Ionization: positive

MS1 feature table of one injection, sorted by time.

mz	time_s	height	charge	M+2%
836.130	58	4.3e1	-	-
354.101	58	3.4e1	-	-
116.040	58	1.3e1	-	-
553.052	59	3.6e1	-	-
799.127	59	2.9e1	-	-
433.017	59	2.2e1	-	-
859.117	59	4.9e1	-	-
499.111	59	4.5e1	-	-
495.018	59	3.5e1	-	-
805.177	59	3.0e1	-	-
537.072	59	2.4e1	-	-
275.990	60	5.8e1	-	-
843.149	60	3.2e1	-	-
363.001	60	2.3e1	-	-
518.998	60	1.9e1	-	-
494.009	60	1.6e1	-	-
501.031	60	3.3e1	-	-
740.170	60	9.1e0	-	-
531.066	61	3.4e1	-	-
291.015	61	1.9e1	-	-
133.062	61	1.8e1	-	-
440.024	62	1.3e1	-	-
163.061	62	1.1e1	-	-
116.072	62	1.1e1	-	-
367.999	62	1.8e1	-	-
215.019	62	1.0e1	-	-
174.891	63	1.4e1	-	-
134.042	63	1.2e1	-	-
393.981	64	2.3e1	-	-
321.966	65	3.7e1	-	-
333.965	65	1.8e1	-	-
102.052	65	1.0e1	-	-
157.013	65	3.9e1	-	-
544.147	65	1.5e1	-	-
105.110	65	1.0e1	-	-
397.039	66	1.5e1	-	-
383.081	66	4.8e1	-	-
543.126	66	4.0e1	-	-
143.031	66	1.2e1	-	-
322.967	67	4.4e1	-	-
189.042	67	2.1e1	-	-
321.958	67	2.9e1	-	-
334.968	68	2.3e1	-	-
231.976	68	2.3e1	-	-
349.993	68	1.4e1	-	-
261.057	69	2.8e1	-	-
139.033	69	1.5e1	-	-
134.047	69	1.4e1	-	-
105.107	69	1.0e1	-	-
393.974	70	1.6e1	-	-
177.952	70	1.1e1	-	-
129.012	70	1.5e1	-	-
259.962	71	1.4e1	-	-
260.972	71	1.2e1	-	-
201.084	71	9.1e0	-	-
277.973	72	9.1e0	-	-
495.017	74	1.7e1	-	-
129.017	74	1.2e1	-	-
514.118	75	2.6e1	-	-
365.101	75	5.5e1	-	-
141.960	75	4.3e1	-	-
113.964	75	2.9e1	-	-
366.119	75	1.2e1	-	-
277.103	76	4.4e1	-	-
275.992	76	2.9e1	-	-
158.965	76	2.4e1	-	-
130.965	76	1.9e1	-	-
259.967	76	1.4e1	-	-
174.082	76	9.9e0	-	-
152.056	77	3.7e1	-	-
145.962	78	2.0e1	-	-
243.977	78	1.1e1	-	-
136.062	79	4.3e1	-	-
112.049	79	2.9e1	-	-
109.031	79	1.6e1	-	-
115.039	79	2.2e1	-	-
189.037	79	1.6e1	-	-
138.054	79	9.7e0	-	-
114.975	80	1.0e1	-	-
161.092	80	4.1e1	-	-
128.949	80	2.5e1	-	-
124.038	80	2.2e1	-	-
364.064	81	4.4e1	-	-
141.959	81	4.3e1	-	-
396.037	81	1.6e1	-	-
147.076	81	1.4e1	-	-
158.963	81	3.5e1	-	-
185.009	82	4.3e1	-	-
382.081	82	1.1e1	-	-
123.008	83	1.5e1	-	-
222.055	83	1.3e1	-	-
242.992	84	5.5e1	-	-
143.962	84	1.7e1	-	-
117.936	84	1.2e1	-	-
244.981	84	1.1e1	-	-
130.968	84	2.5e1	-	-
143.037	84	2.0e1	-	-
148.063	84	2.0e1	-	-
114.970	84	1.1e1	-	-
128.953	85	2.3e1	-	-
189.040	85	2.2e1	-	-
171.029	86	1.0e1	-	-
151.065	86	1.0e1	-	-
277.034	86	2.6e1	-	-
104.054	87	3.0e1	-	-
158.965	87	3.5e1	-	-
285.946	87	2.1e1	-	-
213.951	88	1.5e1	-	-
665.114	88	2.2e1	-	-
123.056	89	4.6e1	-	-
524.056	89	3.6e1	-	-
123.006	89	2.8e1	-	-
148.059	89	2.4e1	-	-
329.929	89	2.3e1	-	-
222.062	89	5.8e1	-	-
228.048	89	4.4e1	-	-
187.109	89	2.1e1	-	-
568.129	89	2.0e1	-	-
447.963	89	1.0e1	-	-
406.146	90	2.4e1	-	-
439.984	90	5.4e1	-	-
230.992	90	5.0e1	-	-
263.957	90	3.6e1	-	-
201.954	90	2.7e1	-	-
643.164	90	2.1e1	-	-
435.978	90	1.7e1	-	-
487.023	90	1.3e1	-	-
147.031	91	3.5e1	-	-
287.977	91	2.8e1	-	-
346.128	91	2.0e1	-	-
229.153	92	4.0e1	-	-
256.132	93	3.5e1	-	-
128.952	93	2.8e1	-	-
141.958	93	4.1e1	-	-
256.128	93	2.6e1	-	-
332.132	94	1.5e1	-	-
130.050	96	4.6e1	-	-
365.104	96	1.5e1	-	-
145.929	96	1.1e1	-	-
514.112	97	1.3e1	-	-
128.955	98	2.8e1	-	-
112.959	98	9.1e0	-	-
228.969	99	5.1e1	-	-
114.970	99	1.2e1	-	-
215.938	99	1.1e1	-	-
117.935	100	1.2e1	-	-
113.967	101	3.1e1	-	-
323.080	101	1.2e1	2	-
107.956	101	9.1e0	-	-
322.588	102	2.0e1	-	-
148.057	102	1.1e1	-	-
127.042	102	9.1e0	-	-
145.929	102	1.2e1	-	-
121.064	103	1.3e1	-	-
385.087	105	1.2e1	-	-
147.043	105	1.0e1	-	-
143.961	106	2.1e1	-	-
275.993	106	1.1e1	-	-
111.030	106	9.1e0	-	-
117.937	107	1.6e1	-	-
148.061	107	1.3e1	-	-
139.967	109	1.0e1	-	-
643.173	109	4.4e1	-	-
128.952	110	3.5e1	-	-
117.935	110	1.3e1	-	-
385.081	110	2.1e1	-	-
337.075	110	1.0e1	-	-
343.995	111	2.1e1	-	-
130.968	112	3.1e1	-	-
205.040	112	1.6e1	-	-
229.158	113	3.6e1	-	-
159.025	113	1.2e1	-	-
484.116	113	5.8e1	1	-
355.072	113	4.7e1	-	-
308.086	114	5.7e1	-	-
130.050	114	4.4e1	-	-
119.050	114	3.9e1	-	-
217.956	114	3.1e1	-	-
290.973	114	2.0e1	-	-
538.139	114	1.7e1	-	-
259.042	114	3.9e1	-	-
409.085	114	1.5e1	-	-
113.964	115	4.3e1	-	-
269.164	115	3.1e1	-	-
290.137	115	1.4e1	-	-
159.030	116	1.5e1	-	-
241.155	116	3.3e1	-	-
143.960	116	9.5e0	-	-
142.050	117	1.5e1	-	-
169.010	117	3.2e1	-	-
348.072	118	3.1e1	-	-
182.971	119	9.4e0	-	-
260.158	119	2.8e1	-	-
229.156	120	2.6e1	-	-
137.062	120	2.4e1	-	-
121.065	120	2.3e1	-	-
117.936	120	1.3e1	-	-
130.970	120	3.5e1	-	-
114.970	121	1.2e1	-	-
158.004	121	1.1e1	-	-
133.106	123	4.9e1	-	-
186.958	123	1.8e1	-	-
115.963	123	9.7e0	-	-
111.024	124	1.6e1	-	-
145.933	124	1.3e1	-	-
186.957	126	1.7e1	-	-
145.931	128	1.9e1	-	-
114.971	130	1.3e1	-	-
145.933	133	1.2e1	-	-
112.959	133	1.3e1	-	-
186.955	134	2.4e1	-	-
143.961	134	1.1e1	-	-
130.970	136	4.1e1	-	-
151.098	136	9.1e0	-	-
111.023	138	1.8e1	-	-
325.073	140	1.7e1	-	-
141.052	140	1.0e1	-	-
130.967	141	5.5e1	-	-
112.962	141	1.1e1	-	-
115.962	141	9.1e0	-	-
374.111	143	1.5e1	-	-
158.005	143	1.2e1	-	-
271.073	143	1.2e1	-	-
145.931	144	1.5e1	-	-
127.068	144	1.3e1	-	-
166.084	144	9.5e0	-	-
459.207	146	1.2e1	-	-
169.049	148	4.1e1	-	-
187.065	148	1.7e1	-	-
247.129	149	4.0e1	-	-
112.959	150	1.5e1	-	-
186.152	150	9.1e0	-	-
110.016	150	1.1e1	-	-
189.957	152	1.4e1	-	-
131.050	154	4.8e1	-	-
186.959	155	2.5e1	-	-
159.966	155	1.0e1	-	-
112.962	156	1.2e1	-	-
128.953	157	5.0e1	-	-
434.157	157	2.8e1	-	-
179.072	157	1.6e1	-	-
114.973	157	1.4e1	-	-
115.962	157	1.0e1	-	-
385.111	160	2.1e1	-	-
369.997	160	4.4e1	-	-
111.022	160	2.3e1	-	-
137.023	160	1.7e1	-	-
281.152	161	5.1e1	-	-
165.054	162	1.3e1	-	-
404.157	164	1.9e1	-	-
114.970	164	1.7e1	-	-
139.026	164	1.3e1	-	-
111.985	165	1.6e1	-	-
290.175	165	1.5e1	-	-
158.004	165	1.1e1	-	-
111.022	167	2.6e1	-	-
404.149	167	2.1e1	-	-
516.231	167	1.6e1	-	-
308.095	168	1.7e1	-	-
117.934	171	1.2e1	-	-
132.103	173	1.2e1	-	-
186.957	173	2.6e1	-	-
145.932	175	1.1e1	-	-
350.066	177	2.7e1	-	-
135.106	177	1.6e1	-	-
314.183	177	1.3e1	-	-
169.975	177	9.1e0	-	-
168.067	178	1.7e1	-	-
261.135	180	1.7e1	-	-
110.017	180	1.0e1	-	-
186.959	180	2.5e1	-	-
235.063	180	1.9e1	-	-
102.092	181	9.1e0	-	-
114.970	182	1.2e1	-	-
159.965	182	9.1e0	-	-
239.147	183	1.4e1	-	-
100.506	183	1.0e1	-	-
502.136	185	2.1e1	-	-
700.155	185	1.0e1	-	-
231.171	185	2.7e1	-	-
916.229	185	1.3e1	-	-
139.026	186	1.1e1	-	-
236.145	187	2.5e1	-	-
171.995	187	9.1e0	-	-
112.017	187	9.1e0	-	-
158.003	188	1.5e1	-	-
111.020	188	2.7e1	-	-
117.937	188	1.1e1	-	-
265.159	189	2.8e1	-	-
114.971	190	1.8e1	-	-
887.214	190	1.0e1	-	-
110.020	191	1.0e1	-	-
186.958	192	3.3e1	-	-
141.960	193	4.4e1	-	-
112.962	193	1.0e1	-	-
443.028	194	2.3e1	-	-
411.085	195	5.3e1	-	-
307.169	195	5.3e1	-	-
353.089	195	2.7e1	-	-
207.065	195	2.2e1	-	-
140.050	195	1.7e1	-	-
113.965	196	4.9e1	-	-
563.261	197	9.1e0	-	-
169.980	198	1.3e1	-	-
110.018	198	1.0e1	-	-
111.022	199	2.3e1	-	-
338.081	200	3.0e1	-	-
115.965	200	1.5e1	-	-
112.016	200	1.1e1	-	-
114.971	200	1.0e1	-	-
171.066	201	1.7e1	-	-
158.007	201	1.2e1	-	-
111.019	201	2.9e1	-	-
130.009	202	1.0e1	-	-
111.985	203	1.4e1	-	-
581.143	204	2.1e1	-	-
524.740	204	1.7e1	-	-
347.130	204	1.6e1	-	-
159.965	204	9.6e0	-	-
599.161	205	3.0e1	-	-
190.050	205	1.1e1	-	-
743.207	205	1.4e1	-	-
186.960	206	2.6e1	-	-
128.951	207	4.9e1	-	-
130.968	208	5.5e1	-	-
117.935	208	9.8e0	-	-
787.215	209	2.2e1	-	-
112.958	209	1.1e1	-	-
186.956	209	3.2e1	-	-
110.020	210	9.1e0	-	-
583.164	211	1.3e1	-	-
117.938	211	9.6e0	-	-
611.155	212	4.8e1	-	-
130.010	212	9.1e0	-	-
145.932	213	1.7e1	-	-
438.191	215	4.5e1	-	-
128.954	215	3.8e1	-	-
147.045	216	1.1e1	-	-
143.962	216	9.1e0	-	-
582.446	217	1.8e1	-	-
349.181	217	1.6e1	-	-
608.596	217	2.5e1	-	-
579.124	218	5.3e1	-	-
597.147	218	2.2e1	-	-
634.560	218	2.0e1	-	-
158.006	218	1.1e1	-	-
495.292	218	2.5e1	1	-
130.160	219	1.9e1	-	-
102.094	219	9.1e0	-	-
436.176	219	2.9e1	-	-
369.123	220	1.2e1	-	-
439.199	220	1.0e1	-	-
186.958	221	2.7e1	-	-
728.206	221	1.1e1	-	-
727.191	221	2.6e1	-	-
467.108	222	2.4e1	-	-
243.051	224	2.1e1	-	-
111.018	224	2.7e1	-	-
437.197	224	1.8e1	-	-
112.958	224	1.4e1	-	-
115.964	224	1.1e1	-	-
667.849	226	1.5e1	-	-
128.954	226	4.1e1	-	-
141.963	228	3.4e1	1	-
732.044	228	1.1e1	-	-
682.074	228	2.5e1	-	-
675.087	228	2.0e1	-	-
265.150	228	2.0e1	-	-
600.118	228	1.8e1	-	-
607.599	229	5.8e1	1	-
1184.274	229	5.6e1	1	-
564.148	229	4.6e1	-	-
676.095	229	2.3e1	-	-
924.117	229	1.9e1	-	-
581.723	229	3.4e1	-	-
683.080	229	2.0e1	-	-
619.100	229	2.0e1	-	-
925.135	229	1.6e1	-	-
1797.385	229	1.5e1	-	-
1213.182	229	1.4e1	-	-
139.025	229	1.0e1	-	-
1217.208	230	3.5e1	-	-
338.547	230	3.4e1	2	-
1199.222	230	9.4e0	-	-
110.019	231	9.2e0	-	-
186.960	231	2.2e1	-	-
128.952	232	3.5e1	-	-
604.137	232	5.2e1	-	-
597.149	233	3.4e1	-	-
680.076	233	3.3e1	-	-
406.162	233	3.0e1	-	-
1184.253	233	2.7e1	-	-
1145.295	234	5.5e1	-	-
1198.198	234	2.6e1	-	-
158.002	234	1.4e1	-	-
1151.263	234	3.1e1	-	-
618.069	234	2.8e1	-	-
233.085	235	5.8e1	-	-
115.964	235	1.2e1	-	-
723.080	236	2.9e1	-	-
